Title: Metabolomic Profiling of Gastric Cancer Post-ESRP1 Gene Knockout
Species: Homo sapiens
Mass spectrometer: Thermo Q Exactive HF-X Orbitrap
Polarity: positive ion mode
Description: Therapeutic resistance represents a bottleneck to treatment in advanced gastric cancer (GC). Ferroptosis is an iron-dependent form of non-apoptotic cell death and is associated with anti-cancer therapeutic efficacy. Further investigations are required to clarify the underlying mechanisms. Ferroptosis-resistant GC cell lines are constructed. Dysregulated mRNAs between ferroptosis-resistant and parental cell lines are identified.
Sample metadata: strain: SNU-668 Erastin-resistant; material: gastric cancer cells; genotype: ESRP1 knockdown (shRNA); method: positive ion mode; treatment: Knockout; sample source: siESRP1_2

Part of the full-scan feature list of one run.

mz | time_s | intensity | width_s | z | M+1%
113.107 | 337 | 9.0e5 | 34 | - | -
241.999 | 338 | 4.9e6 | 49 | - | -
277.016 | 338 | 9.4e5 | 33 | - | -
301.942 | 338 | 8.9e5 | 10 | - | -
299.945 | 338 | 8.9e5 | 21 | - | -
309.974 | 338 | 7.6e5 | 6 | - | -
125.038 | 338 | 7.9e6 | 16 | - | -
267.012 | 338 | 2.0e6 | 44 | - | -
94.050 | 338 | 1.1e6 | 4 | - | -
83.039 | 339 | 7.6e6 | 105 | - | -
398.204 | 339 | 8.1e5 | 36 | - | -
261.030 | 339 | 3.0e6 | 63 | - | -
117.040 | 339 | 2.0e6 | 86 | - | -
84.086 | 339 | 9.4e5 | 9 | - | -
100.025 | 340 | 1.3e7 | 10 | - | -
254.986 | 340 | 4.8e6 | 41 | - | -
159.017 | 340 | 2.6e6 | 59 | - | -
102.553 | 340 | 2.4e6 | 30 | - | -
119.055 | 340 | 2.1e6 | 74 | - | -
99.029 | 340 | 1.4e6 | 21 | - | -
94.049 | 340 | 1.2e6 | 14 | - | -
264.990 | 340 | 1.0e6 | 35 | - | -
112.068 | 340 | 8.3e5 | 4 | - | -
178.048 | 340 | 3.0e6 | 77 | - | -
95.047 | 340 | 2.7e6 | 13 | - | -
117.991 | 340 | 2.4e6 | 89 | - | -
129.023 | 340 | 1.2e6 | 13 | - | -
160.082 | 341 | 5.0e6 | 82 | - | -
187.081 | 341 | 1.3e6 | 78 | - | -
162.079 | 341 | 7.8e5 | 42 | - | -
188.077 | 341 | 6.2e6 | 70 | 1 | 14
112.006 | 341 | 4.5e6 | 113 | - | -
168.050 | 341 | 2.3e6 | 73 | - | -
111.012 | 341 | 1.1e6 | 36 | - | -
125.038 | 342 | 7.4e6 | 20 | - | -
124.041 | 342 | 6.2e6 | 25 | - | -
276.014 | 342 | 4.3e6 | 44 | - | -
141.051 | 342 | 4.2e6 | 83 | - | -
255.987 | 342 | 1.4e6 | 29 | - | -
243.020 | 342 | 1.1e6 | 26 | - | -
771.996 | 342 | 1.0e6 | 4 | - | -
303.044 | 342 | 8.4e5 | 2 | - | -
92.043 | 342 | 8.1e5 | 13 | - | -
284.046 | 342 | 1.2e7 | 50 | 1 | 32
265.015 | 342 | 7.6e6 | 41 | - | -
303.077 | 342 | 4.2e6 | 47 | 1 | 34
111.010 | 342 | 4.1e6 | 65 | - | -
331.216 | 342 | 3.2e6 | 4 | - | -
256.983 | 342 | 2.8e6 | 42 | - | -
275.018 | 342 | 2.3e6 | 40 | - | -
113.076 | 342 | 1.2e6 | 17 | - | -
112.566 | 342 | 1.1e6 | 7 | - | -
74.531 | 343 | 6.3e6 | 65 | - | -
223.989 | 343 | 2.9e6 | 40 | 1 | 25
295.045 | 343 | 1.6e6 | 35 | - | -
243.997 | 343 | 1.4e6 | 47 | - | -
139.028 | 343 | 1.0e6 | 18 | - | -
263.028 | 343 | 8.1e5 | 34 | - | -
91.543 | 343 | 5.8e6 | 85 | - | -
83.015 | 343 | 2.4e6 | 65 | - | -
243.000 | 343 | 1.3e6 | 38 | - | -
141.056 | 343 | 9.7e5 | 19 | - | -
171.066 | 343 | 1.3e7 | 92 | - | -
129.040 | 343 | 5.3e6 | 110 | - | -
191.094 | 343 | 3.0e6 | 71 | - | -
92.053 | 343 | 2.0e6 | 34 | - | -
161.014 | 343 | 1.4e6 | 49 | - | -
88.022 | 343 | 1.4e6 | 3 | - | -
266.986 | 343 | 8.7e5 | 7 | - | -
74.033 | 344 | 5.8e6 | 30 | - | -
91.045 | 344 | 3.2e6 | 44 | - | -
131.037 | 344 | 9.6e5 | 46 | - | -
221.159 | 344 | 8.9e5 | 14 | - | -
139.527 | 344 | 2.0e6 | 35 | - | -
218.121 | 344 | 1.1e6 | 3 | - | -
167.994 | 345 | 2.1e6 | 10 | - | -
177.112 | 345 | 9.7e5 | 2 | - | -
591.359 | 346 | 1.0e6 | 5 | - | -
345.237 | 347 | 5.6e6 | 3 | 1 | 22
162.034 | 348 | 2.8e6 | 52 | - | -
95.049 | 348 | 1.1e6 | 4 | - | -
92.542 | 348 | 7.6e5 | 7 | - | -
239.149 | 348 | 2.7e6 | 5 | - | -
293.048 | 348 | 2.6e6 | 44 | - | -
84.067 | 348 | 2.5e6 | 7 | - | -
962.455 | 348 | 9.7e5 | 2 | - | -
160.551 | 348 | 8.8e5 | 12 | - | -
331.204 | 349 | 6.0e6 | 3 | 1 | 21
455.320 | 349 | 5.9e6 | 12 | 1 | 26
341.222 | 349 | 2.7e6 | 9 | 1 | 32
104.063 | 349 | 2.5e6 | 12 | - | -
97.001 | 349 | 1.1e6 | 11 | - | -
118.035 | 349 | 8.9e5 | 7 | - | -
340.259 | 349 | 6.4e6 | 9 | - | -
453.342 | 349 | 2.9e6 | 8 | 1 | 26
84.078 | 349 | 2.1e6 | 4 | - | -
305.074 | 349 | 1.5e6 | 9 | - | -
389.250 | 349 | 9.7e5 | 15 | - | -
494.280 | 349 | 8.3e5 | 5 | - | -
189.078 | 349 | 8.1e5 | 3 | - | -
